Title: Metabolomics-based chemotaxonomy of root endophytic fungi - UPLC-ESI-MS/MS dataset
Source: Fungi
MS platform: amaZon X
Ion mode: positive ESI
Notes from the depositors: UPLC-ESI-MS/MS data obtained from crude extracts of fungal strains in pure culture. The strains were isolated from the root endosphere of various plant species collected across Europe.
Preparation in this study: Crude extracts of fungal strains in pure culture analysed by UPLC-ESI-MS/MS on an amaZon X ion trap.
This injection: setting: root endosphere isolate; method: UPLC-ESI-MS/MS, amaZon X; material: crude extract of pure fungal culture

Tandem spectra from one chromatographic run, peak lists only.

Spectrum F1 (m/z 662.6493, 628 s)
high at m/z 336.008; 337.003; 449.049; 549.185; 550.172.
mid at m/z 217.994; 350.029; 354.022; 434.997; 450.066; 477.098; 535.161; 577.167.
low at m/z 236.033; 307.969; 351.043; 368.066; 536.198; 551.161; 578.138; 642.317; 643.310.

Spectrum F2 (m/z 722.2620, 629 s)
high at m/z 640.293; 641.277; 662.318.
mid at m/z 663.327.
low at m/z 642.277; 664.376; 665.361; 720.392.

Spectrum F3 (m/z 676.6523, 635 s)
high at m/z 336.008; 350.014; 463.102; 549.208; 563.208.
mid at m/z 217.969; 231.984; 337.039; 351.043; 354.003; 449.063; 550.181; 564.183.
low at m/z 196.026; 249.998; 338.065; 368.051; 450.071; 464.064; 477.018; 491.107; 551.221.

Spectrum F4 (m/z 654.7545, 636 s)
high at m/z 196.051; 210.052; 214.003; 228.063; 441.100; 527.178; 541.140; 626.277.
mid at m/z 186.047; 197.072; 200.088; 211.026; 313.996; 427.043; 428.127; 528.140; 542.190; 627.269.
low at m/z 214.971; 228.985; 444.949; 458.878.

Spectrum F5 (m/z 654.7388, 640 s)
high at m/z 196.050; 210.032; 213.991; 228.052; 441.034; 527.148; 541.198.
mid at m/z 186.073; 197.155; 200.049; 211.055; 215.015; 314.024; 427.057; 428.058; 442.094; 528.143; 542.187; 626.317.
low at m/z 229.107; 282.046; 458.979.

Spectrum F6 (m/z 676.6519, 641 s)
high at m/z 336.003; 336.981; 349.992; 463.101; 549.190; 563.208; 564.249.
mid at m/z 217.993; 232.070; 351.040; 353.992; 449.083; 450.106; 464.148; 491.060; 550.147; 565.225.
low at m/z 352.047; 354.996; 368.014; 477.056; 492.088.

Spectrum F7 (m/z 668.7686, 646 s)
high at m/z 196.054; 210.057; 228.016.
mid at m/z 200.069; 211.060; 213.967; 328.043; 441.052; 442.086; 455.115; 541.220; 542.205; 555.222; 556.229; 640.285.
low at m/z 185.971; 197.081; 201.098; 229.028; 281.914; 540.292; 640.435.

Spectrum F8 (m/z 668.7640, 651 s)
high at m/z 195.975; 210.036; 228.032; 441.071; 541.189.
mid at m/z 200.026; 211.035; 213.997; 442.062; 455.082; 458.994; 542.233; 555.217; 640.348.
low at m/z 197.047; 440.783; 443.137; 458.747; 543.170; 556.333; 639.717; 641.347.

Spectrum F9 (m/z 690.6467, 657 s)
high at m/z 232.023; 336.024; 350.003; 463.038; 563.186; 564.205; 577.189.
mid at m/z 336.959; 350.993; 368.076; 464.015; 477.157; 478.061; 578.208.
low at m/z 217.950; 232.834; 353.910; 463.503; 491.192; 495.148; 565.149; 646.460.

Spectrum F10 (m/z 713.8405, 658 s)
high at m/z 668.329; 669.291.
mid at m/z 210.043; 228.078.
low at m/z 196.047; 211.032; 441.112; 541.233; 667.770; 670.277.

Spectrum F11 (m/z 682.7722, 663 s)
high at m/z 210.022; 228.025; 555.201.
mid at m/z 200.054; 211.034; 228.986; 455.097; 556.233; 654.396.
low at m/z 327.869; 328.052; 456.125; 473.079.

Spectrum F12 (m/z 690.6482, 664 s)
high at m/z 682.398; 683.369.
mid at m/z 350.018; 563.274; 681.877.
low at m/z 210.082; 463.144; 577.225; 684.390.

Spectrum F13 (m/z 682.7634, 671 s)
high at m/z 210.033; 228.033; 555.210.
mid at m/z 200.023; 210.998; 455.060; 556.189; 654.296.
low at m/z 229.024; 455.989; 473.052.

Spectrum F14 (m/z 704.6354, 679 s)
high at m/z 350.026; 477.134; 577.242; 578.250.
mid at m/z 232.018; 351.022; 368.018.
low at m/z 250.003; 352.107; 478.074; 495.155; 579.156.

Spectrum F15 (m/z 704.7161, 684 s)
high at m/z 350.033; 351.030; 477.116; 577.224; 578.208.
mid at m/z 231.992; 368.060; 478.153; 579.187.
low at m/z 232.992; 250.019; 368.996.

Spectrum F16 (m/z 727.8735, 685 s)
high at m/z 210.058; 682.353; 683.311.
mid at m/z 227.994; 455.132; 555.269.
low at m/z 211.040; 556.233; 654.365; 684.243.

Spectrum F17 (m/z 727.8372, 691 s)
high at m/z 210.044; 682.363; 683.311.
mid at m/z 228.049; 455.097; 555.244.
low at m/z 211.017; 556.212; 681.772; 684.375.

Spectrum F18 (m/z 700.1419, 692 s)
high at m/z 682.407; 683.340.
mid at m/z 684.342.
low at m/z 681.772.

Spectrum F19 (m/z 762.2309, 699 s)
high at m/z 682.359; 683.356.
mid at m/z 684.375.
low at m/z 702.691; 703.985; 710.037; 710.788.

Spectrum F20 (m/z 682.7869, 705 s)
high at m/z 210.027; 228.019; 455.063; 555.181.
mid at m/z 211.041; 229.025; 456.164; 556.169; 654.411.
low at m/z 199.930; 200.130; 328.073; 455.936; 472.961; 655.446; 666.616.

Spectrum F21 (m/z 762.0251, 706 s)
high at m/z 682.423; 683.341.

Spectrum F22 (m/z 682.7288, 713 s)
high at m/z 210.009; 228.032; 555.210.
mid at m/z 211.079; 455.089; 556.225; 654.266.
low at m/z 200.099; 229.050; 328.040; 456.108; 473.151; 554.832; 557.166.

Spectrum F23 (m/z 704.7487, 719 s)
high at m/z 350.047; 477.112; 577.234; 578.244.
mid at m/z 232.023; 351.027; 368.052; 478.142.
low at m/z 233.023; 249.971; 352.033; 579.247; 590.312.

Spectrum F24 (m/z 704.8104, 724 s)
high at m/z 350.030; 477.124; 577.231; 578.187.
mid at m/z 231.997; 351.001; 368.043; 478.104; 579.220.
low at m/z 232.987; 250.018; 352.012; 369.065.

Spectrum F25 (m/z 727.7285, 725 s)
high at m/z 210.046; 682.365; 683.332.
mid at m/z 228.011; 435.105; 453.124; 555.222; 684.387.
low at m/z 210.972; 436.165; 454.174; 455.100; 706.888; 707.582.

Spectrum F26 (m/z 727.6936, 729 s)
high at m/z 682.371; 683.337.
mid at m/z 210.056; 228.019; 435.114; 436.158; 453.146.
low at m/z 211.053; 454.132; 455.087; 555.295; 654.273; 681.862; 684.325; 706.895; 707.455.

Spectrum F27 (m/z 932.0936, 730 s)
high at m/z 577.269; 578.264; 595.274; 804.463; 805.450.
mid at m/z 350.090; 368.046; 477.143; 495.162; 579.258; 596.268; 704.379; 705.339; 722.461; 806.478.
low at m/z 350.958; 597.268; 706.406; 723.469.

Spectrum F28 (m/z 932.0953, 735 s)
high at m/z 577.279; 578.254; 595.267; 704.414; 804.476; 805.479.
mid at m/z 349.979; 368.066; 477.169; 495.177; 579.286; 596.232; 705.379; 722.408; 806.450.
low at m/z 368.962; 496.199; 597.231; 706.319; 723.450.

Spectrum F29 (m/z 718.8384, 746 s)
high at m/z 350.050; 364.063; 491.191; 591.274; 592.255.
mid at m/z 232.008; 245.997; 351.059; 365.054; 382.061; 477.157.
low at m/z 366.079; 368.022; 492.128; 593.217.

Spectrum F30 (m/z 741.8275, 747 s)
high at m/z 696.388; 697.321.
mid at m/z 210.019; 224.080; 228.048; 569.274; 698.366.
low at m/z 242.027; 469.108; 487.070; 570.249.
